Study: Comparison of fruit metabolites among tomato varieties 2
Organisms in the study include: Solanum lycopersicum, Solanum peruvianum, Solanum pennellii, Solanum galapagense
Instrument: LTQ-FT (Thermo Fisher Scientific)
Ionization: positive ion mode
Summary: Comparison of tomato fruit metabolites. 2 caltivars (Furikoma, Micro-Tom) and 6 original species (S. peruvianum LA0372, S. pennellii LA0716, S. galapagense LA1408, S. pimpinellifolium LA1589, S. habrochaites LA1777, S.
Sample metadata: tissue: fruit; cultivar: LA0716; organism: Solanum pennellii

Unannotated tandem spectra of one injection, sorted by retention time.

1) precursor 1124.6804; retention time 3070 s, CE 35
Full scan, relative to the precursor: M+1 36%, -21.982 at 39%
864.6057[2] / 994.6361[3] / 995.5266[5] / 1038.6488[3] / 1065.5685[25] / 1066.5908[100] / 1067.5609[4] / 1096.5973[5] / 1105.7512[8] / 1106.6555[23]

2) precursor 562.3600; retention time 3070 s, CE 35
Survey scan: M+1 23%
267.2571[6] / 285.0104[16] / 354.8706[5] / 456.8491[35] / 474.5494[21] / 497.8832[8] / 526.4189[13] / 527.1422[25] / 531.4773[7] / 532.3225[11] / 533.5330[79] / 548.7681[100] / 549.5836[13] / 553.3763[15]

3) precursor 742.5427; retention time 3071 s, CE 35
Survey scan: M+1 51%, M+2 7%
601.4435[100]

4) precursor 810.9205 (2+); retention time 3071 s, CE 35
666.4584[7] / 680.0201[53] / 680.8705[7] / 722.3501[7] / 723.0298[8] / 736.5307[100] / 737.3416[12] / 787.8663[9] / 788.5765[12] / 793.2130[10] / 1065.3879[8] / 1164.4791[16] / 1165.5020[11] / 1221.5259[8]

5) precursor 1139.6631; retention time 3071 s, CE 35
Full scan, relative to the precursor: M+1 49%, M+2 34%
1010.5063[4] / 1053.5107[3] / 1081.5420[100] / 1082.6528[4] / 1111.6229[3] / 1121.6014[40]

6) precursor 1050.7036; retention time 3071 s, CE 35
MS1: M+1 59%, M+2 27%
375.3361[36] / 646.4256[41] / 708.9558[26] / 771.3115[13] / 842.5348[48] / 862.1569[67] / 934.7466[54] / 962.3743[100] / 965.5339[44] / 980.7443[17] / 1008.3987[16] / 1014.3308[81] / 1023.3403[37] / 1032.6683[74]

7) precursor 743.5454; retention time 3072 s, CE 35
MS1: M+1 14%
601.7542[16] / 602.4931[100]

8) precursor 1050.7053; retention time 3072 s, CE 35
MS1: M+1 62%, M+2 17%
356.2063[52] / 496.5273[18] / 636.1830[12] / 695.2903[36] / 715.1729[56] / 796.1583[21] / 816.7952[40] / 849.7445[38] / 867.4539[25] / 929.5360[19] / 934.6345[100] / 980.5475[71] / 1023.3652[77] / 1032.2308[11]

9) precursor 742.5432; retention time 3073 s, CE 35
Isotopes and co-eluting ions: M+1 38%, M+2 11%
601.4448[100]

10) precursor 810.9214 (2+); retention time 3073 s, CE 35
666.1036[18] / 679.7821[45] / 680.4734[39] / 722.3466[14] / 723.0844[12] / 727.9001[11] / 736.3277[100] / 736.9495[93] / 788.0788[35] / 793.1864[15] / 1065.4371[16] / 1164.5071[26] / 1165.5022[12] / 1221.5093[11]

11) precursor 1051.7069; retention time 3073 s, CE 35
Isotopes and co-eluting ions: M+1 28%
548.5892[42] / 598.1955[50] / 723.4694[74] / 772.5977[100] / 850.4535[31] / 934.9806[31] / 980.1007[74] / 1006.1794[98] / 1023.7502[44] / 1024.8801[27]

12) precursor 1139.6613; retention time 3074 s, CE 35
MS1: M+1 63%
1010.5092[5] / 1053.5282[3] / 1081.4883[100] / 1082.5656[2] / 1111.5895[3] / 1121.5837[37]

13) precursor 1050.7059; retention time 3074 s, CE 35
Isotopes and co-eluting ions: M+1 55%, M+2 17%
594.0453[74] / 892.6617[100] / 911.7493[89] / 929.6100[17] / 934.2024[59] / 934.8342[79] / 948.1541[14] / 949.3923[15] / 966.9650[81] / 1023.9346[33]

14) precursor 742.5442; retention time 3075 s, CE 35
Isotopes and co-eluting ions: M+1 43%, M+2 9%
601.4665[100]

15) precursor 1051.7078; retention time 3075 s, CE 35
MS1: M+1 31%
593.4956[100] / 605.3489[49] / 610.2804[42] / 624.5857[24] / 717.4273[50] / 779.2655[31] / 795.1608[39] / 843.9857[100] / 851.5760[57] / 887.7197[28] / 938.0645[24] / 980.5742[52] / 981.5806[25] / 1023.6031[24]

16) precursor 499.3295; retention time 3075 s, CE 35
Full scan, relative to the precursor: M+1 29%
183.1603[10] / 196.9948[29] / 211.0549[11] / 280.8983[5] / 299.1219[70] / 309.0593[17] / 364.0095[6] / 366.7727[6] / 369.7059[7] / 379.0373[10] / 397.2176[78] / 411.1972[100] / 461.3874[8] / 481.5068[21]

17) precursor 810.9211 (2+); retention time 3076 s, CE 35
666.0192[13] / 680.0589[45] / 680.9087[5] / 722.5566[10] / 727.7304[6] / 736.5628[100] / 737.3769[12] / 787.8256[11] / 788.6120[7] / 793.0760[6] / 1065.4314[7] / 1164.4648[18] / 1165.5032[8] / 1221.4677[5]

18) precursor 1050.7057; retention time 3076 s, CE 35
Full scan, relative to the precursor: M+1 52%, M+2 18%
638.6716[77] / 706.4583[55] / 771.1976[42] / 813.1692[46] / 950.7520[100] / 957.8225[91] / 980.2852[27] / 992.7246[70] / 1007.4827[26] / 1023.7576[80]

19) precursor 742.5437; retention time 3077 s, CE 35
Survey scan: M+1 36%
601.4517[100]

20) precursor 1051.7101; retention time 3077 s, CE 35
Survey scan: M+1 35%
415.7766[32] / 483.0420[43] / 532.2533[54] / 675.2358[73] / 735.5922[15] / 751.5824[100] / 825.7853[32] / 868.3644[35] / 937.5417[48] / 979.9561[93] / 980.8104[89] / 988.2902[17] / 1023.6023[33] / 1033.6145[53]

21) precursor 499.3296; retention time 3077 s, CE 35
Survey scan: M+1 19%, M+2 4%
183.1080[18] / 196.9794[47] / 210.9508[29] / 215.1346[7] / 239.1941[6] / 243.1567[7] / 271.2944[6] / 299.1806[100] / 309.0953[28] / 356.2887[17] / 397.1097[95] / 411.2481[86] / 481.2027[10] / 490.0919[9]

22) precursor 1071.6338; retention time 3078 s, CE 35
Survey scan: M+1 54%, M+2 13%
324.2684[25] / 419.0802[26] / 496.5157[52] / 497.7220[22] / 599.6738[41] / 621.4401[10] / 749.3353[100] / 863.9984[19] / 882.5917[30] / 917.5469[34] / 959.0049[62]

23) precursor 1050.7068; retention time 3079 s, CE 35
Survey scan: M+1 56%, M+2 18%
333.0601[9] / 626.6364[15] / 640.4089[12] / 658.8130[10] / 767.7208[22] / 847.3405[10] / 869.7664[100] / 884.3892[39] / 920.2822[31] / 965.8813[26] / 980.4935[86] / 1007.4558[9] / 1023.3889[22]

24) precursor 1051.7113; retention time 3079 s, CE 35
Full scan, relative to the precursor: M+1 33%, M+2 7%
406.4766[47] / 734.2977[40] / 772.5610[86] / 834.5757[15] / 867.5593[14] / 892.8051[23] / 934.4526[37] / 938.5243[22] / 963.6185[80] / 981.4028[100] / 1007.8483[19] / 1023.9614[57]

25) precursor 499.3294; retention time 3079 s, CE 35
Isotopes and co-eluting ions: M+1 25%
183.1281[25] / 196.9967[18] / 211.0285[12] / 299.1553[100] / 308.8160[11] / 337.2673[5] / 356.8533[7] / 359.0627[5] / 382.8069[6] / 397.1456[77] / 411.1897[69] / 481.3917[11] / 485.4593[5] / 489.7771[11]

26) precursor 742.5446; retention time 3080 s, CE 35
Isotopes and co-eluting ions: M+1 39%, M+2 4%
601.4421[100]

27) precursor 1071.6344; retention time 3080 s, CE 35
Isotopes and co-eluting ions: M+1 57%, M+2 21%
497.4554[32] / 498.7068[23] / 553.4583[100] / 807.3246[35] / 921.4211[38] / 1015.4280[41] / 1042.7235[16]

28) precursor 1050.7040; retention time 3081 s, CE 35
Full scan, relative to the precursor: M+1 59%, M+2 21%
390.2300[56] / 588.3900[85] / 690.7971[32] / 797.3137[36] / 934.9642[82] / 937.8590[21] / 980.6953[100] / 1007.6157[92] / 1020.9963[16]

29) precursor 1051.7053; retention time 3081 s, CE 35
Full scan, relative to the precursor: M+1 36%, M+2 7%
475.5815[19] / 735.5585[36] / 842.8818[18] / 856.5458[68] / 857.8478[90] / 897.7994[18] / 934.9661[10] / 956.9552[30] / 980.7104[100] / 1024.1934[9]

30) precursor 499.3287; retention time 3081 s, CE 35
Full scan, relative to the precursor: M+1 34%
183.0854[14] / 196.9069[26] / 210.9639[14] / 299.1765[100] / 309.0866[13] / 313.1696[3] / 317.0241[4] / 357.2753[4] / 397.1996[68] / 411.2215[79] / 439.2641[3] / 471.0357[3] / 481.0807[6] / 490.5907[3]

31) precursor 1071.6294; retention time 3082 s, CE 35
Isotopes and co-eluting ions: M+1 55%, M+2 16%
339.3529[21] / 403.3063[12] / 496.2525[100] / 497.7426[44] / 499.5020[13] / 629.0795[29] / 753.7362[23] / 815.5627[23]

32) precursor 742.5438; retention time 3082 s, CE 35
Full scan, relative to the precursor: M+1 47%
601.4339[100]

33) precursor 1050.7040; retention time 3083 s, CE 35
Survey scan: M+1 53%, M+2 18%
533.3233[100] / 725.5909[33] / 952.5272[82] / 965.3196[92] / 992.5063[41] / 1031.8318[46]

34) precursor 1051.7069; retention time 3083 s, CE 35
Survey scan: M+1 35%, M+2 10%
378.8339[28] / 563.5508[70] / 629.7041[84] / 759.3278[16] / 797.3480[39] / 880.3002[100] / 935.0441[20] / 949.2308[34] / 955.3308[40] / 977.2324[21] / 1007.7861[12] / 1016.0861[13] / 1024.6021[55] / 1034.1648[17]

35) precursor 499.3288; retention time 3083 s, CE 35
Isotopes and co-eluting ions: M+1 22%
183.1384[13] / 197.0618[18] / 211.0728[12] / 299.1423[100] / 309.2660[8] / 392.9476[2] / 396.6878[7] / 397.2889[64] / 411.1429[66] / 490.1895[4]

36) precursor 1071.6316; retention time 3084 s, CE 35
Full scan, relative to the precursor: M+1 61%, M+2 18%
348.6600[11] / 442.9359[49] / 478.4951[32] / 496.3186[28] / 497.0166[85] / 498.6058[16] / 524.5828[100] / 525.7896[7] / 669.5268[19] / 702.6162[19] / 812.1157[99] / 1053.3042[9]

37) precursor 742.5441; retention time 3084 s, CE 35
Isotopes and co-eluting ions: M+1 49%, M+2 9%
601.4507[100]

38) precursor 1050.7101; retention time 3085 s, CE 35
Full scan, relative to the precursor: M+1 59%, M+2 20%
461.3385[41] / 848.6442[59] / 864.5121[100] / 873.3429[51] / 934.7224[38] / 1033.9077[31]

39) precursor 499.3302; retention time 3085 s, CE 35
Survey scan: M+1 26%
197.0436[21] / 210.9503[16] / 215.1924[3] / 299.0820[100] / 308.0935[2] / 309.1787[19] / 378.8933[3] / 397.2154[78] / 411.1698[76] / 445.4463[2] / 481.2126[9]

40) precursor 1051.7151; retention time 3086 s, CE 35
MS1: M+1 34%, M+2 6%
675.0950[90] / 709.0700[93] / 865.4518[100] / 866.1981[51] / 867.3589[47] / 940.4651[68] / 1017.1328[70] / 1023.6680[46]

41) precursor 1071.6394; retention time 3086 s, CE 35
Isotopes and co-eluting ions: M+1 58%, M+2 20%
496.4214[100] / 498.0185[20] / 498.6630[11] / 524.2873[21] / 618.6498[16] / 757.9664[20] / 843.4822[36] / 995.1221[13] / 1043.4747[35]

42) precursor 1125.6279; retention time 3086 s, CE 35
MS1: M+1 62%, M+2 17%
994.9946[2] / 995.6858[6] / 996.6116[4] / 1038.6636[3] / 1039.6057[2] / 1065.6587[7] / 1066.6172[100] / 1067.5952[49] / 1096.6328[4] / 1097.6882[2] / 1106.6063[24] / 1107.6149[14]

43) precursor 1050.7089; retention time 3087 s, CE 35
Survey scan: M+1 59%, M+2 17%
741.4022[95] / 787.4271[55] / 824.4552[48] / 938.4762[65] / 1023.6068[100] / 1033.0006[27]

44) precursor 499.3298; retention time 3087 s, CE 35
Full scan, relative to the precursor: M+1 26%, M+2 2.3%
183.0835[20] / 197.0020[27] / 210.9698[14] / 215.1013[3] / 299.0767[100] / 309.0253[18] / 379.2339[3] / 386.3296[2] / 393.0940[2] / 397.1863[95] / 411.1961[81] / 480.8531[6]

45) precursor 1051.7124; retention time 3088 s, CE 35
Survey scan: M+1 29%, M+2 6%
471.3084[46] / 609.0031[23] / 626.0647[22] / 867.4283[100] / 894.2682[89] / 941.6571[23] / 980.3309[21] / 991.4128[24] / 1013.0515[38] / 1024.5994[25]

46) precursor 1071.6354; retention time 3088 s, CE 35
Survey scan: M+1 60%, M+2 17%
419.2018[11] / 473.4382[8] / 496.4904[100] / 682.4929[21] / 860.9812[57] / 950.4417[9] / 999.5338[11]

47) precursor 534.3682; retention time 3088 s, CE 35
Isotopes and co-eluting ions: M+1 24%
299.2136[100] / 397.2123[5] / 497.9472[5] / 498.8950[76]

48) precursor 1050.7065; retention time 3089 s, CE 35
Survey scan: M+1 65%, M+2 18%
711.5774[68] / 727.0890[14] / 754.0649[20] / 882.5812[18] / 934.4086[59] / 952.0603[57] / 1032.4678[100]

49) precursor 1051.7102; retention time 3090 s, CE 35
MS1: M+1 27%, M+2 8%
556.5909[81] / 597.3821[52] / 607.5491[34] / 695.5779[59] / 707.4136[39] / 744.2950[100] / 773.7547[56] / 784.5465[33] / 949.2849[51] / 954.3401[62] / 964.6852[42] / 966.8347[33] / 982.3318[32] / 1007.5659[81]

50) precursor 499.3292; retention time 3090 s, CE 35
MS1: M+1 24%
183.1759[16] / 197.0874[22] / 211.1755[12] / 215.1475[3] / 299.1889[100] / 309.2264[17] / 378.4493[2] / 397.1830[75] / 411.2910[64]

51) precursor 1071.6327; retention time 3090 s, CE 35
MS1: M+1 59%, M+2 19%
418.8188[10] / 419.4394[14] / 420.1691[12] / 472.5486[11] / 496.3799[100] / 498.5914[51] / 525.4299[15] / 833.0842[59] / 842.5211[12] / 861.2745[17] / 862.0437[14] / 984.4512[15] / 1015.3904[57] / 1053.6934[8]

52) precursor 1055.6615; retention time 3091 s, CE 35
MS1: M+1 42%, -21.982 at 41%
339.2625[3] / 411.6694[3] / 455.8980[4] / 496.3368[5] / 539.2867[89] / 581.4231[5] / 601.4539[100] / 602.4695[12] / 726.2087[3] / 829.5042[4] / 883.4644[3] / 993.6051[3] / 1010.9220[6]

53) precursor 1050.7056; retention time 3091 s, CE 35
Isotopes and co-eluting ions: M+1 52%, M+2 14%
456.9250[42] / 708.6539[32] / 742.1937[81] / 848.5021[38] / 866.2460[65] / 886.8496[26] / 934.7329[67] / 950.7856[69] / 1001.3904[38] / 1022.7000[36] / 1032.4709[100]

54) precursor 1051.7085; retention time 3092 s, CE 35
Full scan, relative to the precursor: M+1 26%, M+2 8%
474.6846[22] / 535.2441[28] / 663.7179[84] / 737.3787[49] / 755.1758[100] / 770.9740[64] / 934.7830[46] / 940.4327[40] / 980.5807[45] / 981.7477[52] / 1006.5667[47] / 1036.2051[14]

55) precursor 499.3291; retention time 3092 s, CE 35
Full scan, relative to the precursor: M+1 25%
183.1652[19] / 197.0010[24] / 210.8753[24] / 215.0090[2] / 281.2619[2] / 299.1850[100] / 308.9512[18] / 313.8162[2] / 378.9597[3] / 397.2592[89] / 411.1768[84] / 480.8925[3]

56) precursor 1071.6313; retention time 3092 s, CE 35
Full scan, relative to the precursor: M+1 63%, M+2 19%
392.6749[46] / 496.6724[63] / 497.5052[100] / 713.5007[43] / 875.1350[34] / 914.8832[49] / 985.2605[52] / 1034.9862[44] / 1051.5127[19]

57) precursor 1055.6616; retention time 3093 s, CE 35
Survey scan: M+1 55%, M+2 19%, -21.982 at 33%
442.6526[6] / 456.5285[4] / 496.3550[5] / 498.7314[5] / 529.3830[5] / 539.3800[71] / 601.3922[100] / 602.4432[29] / 681.4385[12] / 684.7255[15] / 739.1836[5] / 907.3896[9] / 964.6583[16] / 984.2419[5]

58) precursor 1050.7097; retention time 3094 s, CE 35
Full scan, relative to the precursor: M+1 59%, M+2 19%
415.0172[54] / 476.0779[100] / 532.4045[22] / 699.3153[24] / 765.7120[31] / 771.9130[31] / 961.6542[72] / 979.2816[65] / 980.5044[44] / 1023.6438[25]

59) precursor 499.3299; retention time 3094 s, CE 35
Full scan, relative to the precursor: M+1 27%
183.0809[15] / 197.0305[21] / 211.1018[9] / 215.0739[3] / 280.9980[4] / 299.0241[100] / 309.0394[15] / 317.2155[3] / 327.2454[3] / 397.1279[78] / 411.1797[79] / 481.2896[3] / 486.4102[3] / 490.1156[4]

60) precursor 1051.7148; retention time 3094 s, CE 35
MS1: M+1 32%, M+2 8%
587.0677[12] / 597.4080[49] / 695.7701[17] / 755.3824[25] / 799.1880[34] / 821.2205[54] / 842.7512[12] / 918.3529[22] / 934.2682[35] / 957.6729[100] / 960.3988[36] / 980.6241[87] / 1007.3157[33] / 1024.3433[74]

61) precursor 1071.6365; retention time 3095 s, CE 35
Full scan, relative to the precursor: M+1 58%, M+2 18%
420.3759[43] / 496.3975[100] / 497.2471[41] / 524.4152[36] / 605.6605[23] / 789.2430[41] / 861.5317[20] / 891.2928[13]

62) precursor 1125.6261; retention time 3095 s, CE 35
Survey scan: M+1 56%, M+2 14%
864.5541[2] / 995.5604[6] / 996.6688[7] / 1038.6583[3] / 1039.6598[4] / 1066.5228[80] / 1067.6085[100] / 1096.5798[3] / 1097.6143[4] / 1106.6387[17] / 1107.6562[28]

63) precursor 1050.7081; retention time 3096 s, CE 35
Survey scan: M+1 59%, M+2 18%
384.1639[100] / 449.4650[39] / 566.6549[10] / 725.4297[5] / 768.5633[17] / 787.6295[31] / 843.1117[18] / 878.3228[9] / 950.5272[21] / 961.6580[58] / 979.6658[10] / 1004.7440[15]

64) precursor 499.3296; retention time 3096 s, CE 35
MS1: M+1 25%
183.1900[15] / 196.9623[19] / 211.0057[15] / 215.2517[5] / 243.2171[5] / 299.1873[100] / 308.9106[18] / 358.7803[3] / 397.1437[84] / 397.7925[3] / 411.1620[79] / 461.3723[4] / 462.1508[3] / 481.2626[7]

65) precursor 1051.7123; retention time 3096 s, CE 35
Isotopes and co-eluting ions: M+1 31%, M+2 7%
842.5055[14] / 934.6522[100] / 980.8054[53] / 993.9624[47] / 1008.5111[45] / 1022.6464[63]

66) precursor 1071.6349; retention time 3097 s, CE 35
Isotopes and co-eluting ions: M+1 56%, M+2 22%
420.5033[18] / 473.1289[14] / 496.0788[66] / 497.4704[47] / 498.7220[32] / 582.3727[34] / 608.3440[18] / 672.9854[26] / 741.8164[25] / 859.8756[12] / 873.3374[100]

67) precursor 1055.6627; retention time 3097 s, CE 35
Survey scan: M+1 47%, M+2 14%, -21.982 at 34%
565.1459[79] / 575.5057[64] / 601.2534[58] / 602.4154[50] / 633.5072[19] / 725.5697[86] / 775.1495[37] / 787.7004[45] / 883.3600[100] / 891.6110[28] / 941.1533[62] / 983.6921[88] / 992.6716[56] / 1039.7791[49]

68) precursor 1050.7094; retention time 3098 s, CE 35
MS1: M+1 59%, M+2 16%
400.3957[70] / 496.3977[23] / 792.3616[41] / 835.6290[18] / 837.6715[62] / 842.3271[100] / 851.4731[75] / 948.5428[56] / 979.5601[22] / 980.2793[46]

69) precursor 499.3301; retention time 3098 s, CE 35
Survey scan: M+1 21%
183.0359[9] / 196.9004[31] / 211.1313[22] / 281.2519[4] / 299.1410[100] / 309.1093[17] / 337.2009[4] / 356.7351[4] / 369.2377[2] / 397.1846[90] / 411.2144[60] / 435.6754[2] / 460.9776[3] / 481.0687[3]

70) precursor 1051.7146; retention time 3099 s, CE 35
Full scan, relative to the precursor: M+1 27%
336.1575[40] / 454.3799[21] / 648.4803[21] / 775.2645[44] / 848.5580[23] / 915.8093[39] / 932.6403[48] / 945.5886[92] / 965.2345[100] / 980.6213[66] / 981.4661[60]

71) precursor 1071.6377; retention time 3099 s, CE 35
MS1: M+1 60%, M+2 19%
467.4591[6] / 479.2831[32] / 496.4621[100] / 497.2433[19] / 952.8915[12] / 1054.0868[11]

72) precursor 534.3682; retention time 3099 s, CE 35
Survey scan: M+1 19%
299.1353[100] / 397.0793[4] / 498.1321[10] / 498.8973[69]

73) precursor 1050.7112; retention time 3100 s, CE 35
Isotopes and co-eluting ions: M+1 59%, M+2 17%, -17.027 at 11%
479.3561[37] / 691.4808[88] / 693.3594[33] / 754.2565[17] / 934.8348[100] / 978.2389[33]

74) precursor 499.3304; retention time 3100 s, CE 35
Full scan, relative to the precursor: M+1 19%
163.1467[4] / 183.0798[5] / 197.0298[20] / 210.9787[7] / 215.0972[6] / 274.2492[5] / 299.1095[100] / 309.0006[13] / 327.2337[4] / 339.3930[5] / 378.8928[5] / 397.2472[73] / 411.2744[65] / 481.5890[5]

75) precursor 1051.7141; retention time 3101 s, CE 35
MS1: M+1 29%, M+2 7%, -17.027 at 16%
748.5660[40] / 786.3510[27] / 910.3940[34] / 929.6012[34] / 934.7156[46] / 936.5361[100] / 937.5170[25] / 945.6193[55] / 963.4319[42] / 966.0343[50] / 980.6169[64] / 981.6879[57] / 1023.4314[99] / 1024.0865[66]

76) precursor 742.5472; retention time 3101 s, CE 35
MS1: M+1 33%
601.4910[100]

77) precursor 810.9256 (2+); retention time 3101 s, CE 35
665.9799[21] / 679.8007[51] / 680.4694[45] / 722.6648[21] / 727.6992[11] / 736.3069[100] / 737.0646[95] / 788.1395[32] / 792.8687[8] / 793.6330[12] / 1065.5052[12] / 1164.4763[28] / 1165.4919[14] / 1221.5015[10]

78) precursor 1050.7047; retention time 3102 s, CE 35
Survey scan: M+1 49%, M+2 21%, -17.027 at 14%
541.8833[27] / 651.6869[36] / 723.1511[68] / 786.3696[56] / 867.3534[100] / 871.6018[12] / 962.5773[10] / 965.5757[31] / 981.0399[87] / 1022.4628[20]

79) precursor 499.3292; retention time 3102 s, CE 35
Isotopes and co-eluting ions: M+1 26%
181.1359[4] / 183.1604[6] / 197.1425[16] / 211.1614[19] / 291.2856[5] / 299.1337[100] / 309.1162[9] / 333.2091[4] / 335.1619[3] / 337.3236[3] / 378.8889[5] / 397.2202[52] / 411.1532[51] / 480.9802[6]

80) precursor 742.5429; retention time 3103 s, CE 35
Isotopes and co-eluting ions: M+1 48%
601.4582[100]

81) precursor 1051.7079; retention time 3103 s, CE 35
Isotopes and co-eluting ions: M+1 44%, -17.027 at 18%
382.4174[37] / 401.7379[13] / 709.7589[27] / 764.4034[8] / 843.6753[8] / 850.7009[100] / 889.2378[36] / 897.5651[15] / 935.7235[62] / 981.7159[60] / 1013.8232[18] / 1023.2852[24] / 1032.6411[23]

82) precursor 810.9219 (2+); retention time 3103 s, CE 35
666.0251[17] / 680.0322[85] / 680.8779[9] / 722.4306[17] / 736.2736[100] / 736.9704[99] / 788.0438[31] / 793.2217[14] / 994.4418[8] / 1065.4192[12] / 1164.4871[28] / 1165.4812[15] / 1221.5469[14] / 1222.4664[8]

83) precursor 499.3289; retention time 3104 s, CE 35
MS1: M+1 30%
183.1593[6] / 197.0498[38] / 211.0358[16] / 299.2200[100] / 309.0188[10] / 337.2191[4] / 338.1855[6] / 356.8528[6] / 371.3666[5] / 372.0135[4] / 397.1207[73] / 410.3331[4] / 411.2918[78] / 481.2927[9]

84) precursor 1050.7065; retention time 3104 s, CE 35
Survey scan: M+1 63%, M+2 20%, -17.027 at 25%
376.9918[66] / 604.4175[24] / 640.3773[100] / 848.7983[84] / 866.6133[51] / 933.7312[96]

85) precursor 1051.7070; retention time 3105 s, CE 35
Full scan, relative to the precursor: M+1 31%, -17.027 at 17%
680.5816[57] / 744.0121[100] / 795.5593[54] / 853.6912[40] / 925.4900[28] / 963.6869[12] / 995.7821[58] / 1023.5994[82] / 1025.0148[62]

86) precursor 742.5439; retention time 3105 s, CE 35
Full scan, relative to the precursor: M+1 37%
601.4305[100]

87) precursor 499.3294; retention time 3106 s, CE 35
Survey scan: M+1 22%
196.9131[23] / 210.9815[16] / 276.2935[6] / 299.1750[100] / 309.0085[8] / 333.1162[4] / 335.2348[5] / 336.7226[4] / 397.1520[60] / 405.3413[5] / 411.2315[67] / 418.3414[8] / 481.4734[4] / 490.9875[4]

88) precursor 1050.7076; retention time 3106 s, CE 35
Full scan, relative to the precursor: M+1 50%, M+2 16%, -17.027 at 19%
712.2940[56] / 750.6577[39] / 770.4431[36] / 849.8079[29] / 868.0776[30] / 882.3303[22] / 896.7574[12] / 906.0077[25] / 910.5156[18] / 965.3240[25] / 980.7496[16] / 992.7434[85] / 1023.0220[100] / 1023.7117[82]

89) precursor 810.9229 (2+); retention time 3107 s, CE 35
665.9963[16] / 679.8247[31] / 680.4251[24] / 722.3519[5] / 723.0284[9] / 736.5179[100] / 737.4103[12] / 787.8146[10] / 788.5965[10] / 793.1807[8] / 1065.3777[9] / 1164.5112[17] / 1165.6254[10] / 1221.5385[7]

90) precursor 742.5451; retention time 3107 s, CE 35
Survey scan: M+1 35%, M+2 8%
601.4057[100]

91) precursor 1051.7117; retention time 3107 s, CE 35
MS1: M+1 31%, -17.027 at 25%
578.4001[71] / 697.5493[50] / 708.5192[75] / 709.1488[54] / 771.3490[50] / 842.5582[53] / 850.7714[36] / 855.7693[27] / 898.6398[91] / 950.9750[37] / 962.6400[81] / 993.9930[100] / 1023.8584[52] / 1042.4056[75]
